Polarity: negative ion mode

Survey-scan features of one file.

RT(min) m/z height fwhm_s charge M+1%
0.10 732.507 1.3e1 8 - -
0.12 584.561 1.5e1 13 - -
0.14 247.933 2.4e1 6 - -
0.14 539.687 1.2e1 12 - -
0.15 450.669 2.2e1 9 - -
0.15 102.936 1.5e1 10 - -
0.15 521.589 1.3e1 8 - -
0.17 359.705 2.6e1 8 - -
0.17 391.808 2.1e1 9 - -
0.17 324.745 1.3e1 9 - -
0.19 218.819 2.1e1 20 - -
0.19 628.597 2.0e1 10 - -
0.19 538.699 1.8e1 9 - -
0.20 217.818 2.0e1 24 - -
0.20 507.595 1.5e1 6 - -
0.22 506.607 2.7e1 7 - -
0.22 451.667 2.3e1 13 - -
0.22 276.785 1.5e1 6 - -
0.22 430.768 1.4e1 7 - -
0.22 319.741 9.7e0 7 - -
0.24 439.657 1.7e1 7 - -
0.24 353.712 8.7e0 6 - -
0.26 534.692 2.4e1 7 - -
0.26 511.599 1.6e1 6 - -
0.26 472.658 1.4e1 8 - -
0.26 535.694 1.4e1 7 - -
0.27 309.776 2.6e1 9 - -
0.27 443.672 2.4e1 4 - -
0.27 242.851 2.4e1 7 - -
0.27 513.601 1.9e1 5 - -
0.27 634.602 1.4e1 6 - -
0.27 163.888 1.4e1 11 - -
0.27 430.768 1.4e1 7 - -
0.27 516.597 1.2e1 10 - -
0.29 527.695 1.7e1 12 - -
0.29 594.546 1.4e1 8 - -
0.29 752.483 1.1e1 10 - -
0.31 244.848 2.4e1 7 - -
0.31 747.451 1.2e1 8 - -
0.32 531.693 2.5e1 11 - -
0.32 440.667 2.2e1 15 - -
0.32 184.888 1.5e1 14 - -
0.32 237.865 1.3e1 16 - -
0.32 369.699 1.3e1 11 - -
0.34 592.635 2.1e1 6 - -
0.34 116.924 9.1e0 12 - -
0.36 436.670 2.2e1 8 - -
0.36 675.596 1.8e1 7 - -
0.36 643.603 1.7e1 5 - -
0.36 450.749 1.6e1 11 - -
0.36 405.697 9.1e0 7 - -
0.37 443.662 1.7e1 10 - -
0.39 486.672 2.0e1 8 - -
0.39 376.697 1.8e1 11 - -
0.39 381.693 1.3e1 8 - -
0.41 507.621 2.3e1 9 - -
0.41 344.848 2.2e1 16 - -
0.41 148.896 2.0e1 18 - -
0.41 321.755 1.6e1 5 - -
0.41 342.848 1.6e1 9 - -
0.41 597.544 1.2e1 5 - -
0.43 358.711 2.6e1 14 - -
0.43 312.776 2.6e1 11 - -
0.43 142.893 2.1e1 18 - -
0.43 457.663 1.1e1 6 - -
0.44 240.860 2.5e1 9 - -
0.44 247.931 2.5e1 15 - -
0.44 143.896 2.3e1 14 - -
0.44 637.555 1.8e1 8 - -
0.44 166.883 1.8e1 13 - -
0.44 250.859 8.1e0 9 - -
0.46 202.890 1.6e1 12 - -
0.48 449.667 2.7e1 5 - -
0.48 140.893 2.1e1 5 - -
0.48 163.889 2.0e1 7 - -
0.48 102.932 1.7e1 14 - -
0.48 403.697 1.6e1 13 - -
0.48 496.693 1.6e1 9 - -
0.48 525.683 1.1e1 8 - -
0.49 447.672 2.0e1 8 - -
0.49 184.882 1.5e1 12 - -
0.49 216.821 1.3e1 9 - -
0.53 666.528 2.0e1 5 - -
0.53 187.884 1.5e1 8 - -
0.53 449.741 1.2e1 10 - -
0.54 240.857 2.6e1 7 - -
0.54 438.670 1.8e1 8 - -
0.54 238.866 1.3e1 6 - -
0.54 501.590 1.2e1 10 - -
0.54 638.544 1.1e1 10 - -
0.56 442.671 2.4e1 9 - -
0.56 589.581 1.9e1 8 - -
0.56 234.863 1.3e1 9 - -
0.56 435.663 1.3e1 10 - -
0.58 642.618 1.9e1 7 - -
0.58 401.706 1.3e1 8 - -
0.60 188.881 2.1e1 27 - -
0.60 342.847 2.0e1 8 - -
0.60 432.652 1.8e1 8 - -
0.61 444.672 2.7e1 5 - -
